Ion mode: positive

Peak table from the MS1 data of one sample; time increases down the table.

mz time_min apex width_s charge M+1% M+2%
678.706 15.69 4.4e1 5 - - -
365.294 15.69 3.6e1 11 - - -
584.624 15.69 3.0e1 8 - - -
486.500 15.69 3.0e1 8 - - -
518.478 15.69 7.9e1 8 - - -
670.611 15.69 5.8e1 5 - - -
394.349 15.69 5.3e1 5 - - -
494.820 15.69 4.6e1 7 - - -
644.511 15.69 4.2e1 5 - - -
140.964 15.69 3.9e1 6 - - -
434.369 15.69 3.8e1 11 - - -
549.524 15.70 8.4e1 3 - - -
544.487 15.70 8.4e1 22 - - -
489.423 15.70 5.7e1 8 - - -
391.298 15.70 5.6e1 7 - - -
626.577 15.70 4.8e1 6 - - -
461.384 15.70 4.6e1 10 - - -
492.456 15.71 1.1e2 19 - - -
531.451 15.71 9.6e1 5 - - -
634.629 15.71 8.4e1 16 - - -
568.585 15.71 7.8e1 13 - - -
597.517 15.71 4.3e1 4 - - -
527.537 15.71 4.2e1 4 - - -
672.659 15.71 4.0e1 5 - - -
726.654 15.71 3.4e1 6 - - -
485.500 15.71 3.4e1 14 - - -
554.571 15.72 1.1e2 13 - - -
598.516 15.72 7.6e1 11 - - -
447.373 15.72 7.1e1 9 - - -
473.368 15.72 6.3e1 10 - - -
591.572 15.72 5.9e1 18 - - -
427.386 15.72 5.1e1 7 - - -
474.394 15.72 4.7e1 9 - - -
597.623 15.72 4.4e1 13 - - -
678.268 15.72 4.1e1 7 - - -
637.654 15.72 3.5e1 3 - - -
834.616 15.72 3.3e1 5 - - -
584.495 15.73 9.2e1 5 - - -
384.355 15.73 7.5e1 8 - - -
470.465 15.73 5.8e1 4 - - -
513.421 15.73 5.3e1 10 - - -
676.674 15.73 4.9e1 7 - - -
617.598 15.73 4.2e1 7 - - -
406.347 15.73 4.1e1 7 - - -
690.694 15.73 4.0e1 3 - - -
601.472 15.73 3.8e1 3 - - -
351.279 15.73 3.6e1 7 - - -
651.660 15.73 3.2e1 2 - - -
163.997 15.73 3.0e1 5 - - -
300.899 15.73 3.0e1 8 - - -
549.516 15.74 1.0e2 4 - - -
556.464 15.74 9.8e1 11 - - -
445.331 15.74 9.7e1 17 - - -
335.282 15.74 9.2e1 6 - - -
628.543 15.74 8.8e1 3 - - -
484.497 15.74 8.1e1 4 - - -
437.378 15.74 6.5e1 3 - - -
554.461 15.74 6.0e1 4 - - -
541.455 15.74 5.7e1 6 - - -
500.412 15.74 4.2e1 5 - - -
282.279 15.74 3.9e1 7 - - -
341.927 15.74 3.8e1 4 - - -
698.650 15.74 3.4e1 3 - - -
577.549 15.75 9.2e1 9 - - -
379.312 15.75 8.0e1 14 - - -
533.488 15.75 8.0e1 13 - - -
479.428 15.75 7.2e1 4 - - -
284.914 15.75 6.9e1 10 - - -
650.670 15.75 6.6e1 6 - - -
664.671 15.75 5.7e1 12 - - -
462.405 15.75 5.0e1 8 - - -
354.296 15.75 4.6e1 7 - - -
457.356 15.75 4.1e1 4 - - -
467.352 15.75 3.5e1 4 - - -
615.508 15.75 9.1e1 3 - - -
640.576 15.75 5.5e1 5 - - -
429.324 15.75 5.2e1 5 - - -
623.640 15.75 4.6e1 4 - - -
367.325 15.75 4.4e1 4 - - -
368.315 15.75 3.7e1 2 - - -
563.535 15.76 9.7e1 11 - - -
478.439 15.76 8.3e1 9 - - -
495.479 15.76 7.0e1 4 - - -
644.612 15.76 6.6e1 5 - - -
659.524 15.76 5.6e1 7 - - -
621.624 15.76 5.2e1 4 - - -
627.551 15.76 4.9e1 3 - - -
570.604 15.76 3.3e1 6 - - -
480.454 15.77 1.1e2 8 - - -
518.471 15.77 1.1e2 31 - - -
553.552 15.77 7.2e1 4 - - -
543.460 15.77 6.8e1 4 - - -
469.357 15.77 5.4e1 3 - - -
617.495 15.77 5.3e1 5 - - -
652.667 15.77 5.0e1 4 - - -
567.462 15.77 4.3e1 4 - - -
513.523 15.77 4.2e1 4 - - -
445.326 15.78 9.7e1 7 - - -
503.431 15.78 9.5e1 19 - - -
511.504 15.78 9.1e1 7 - - -
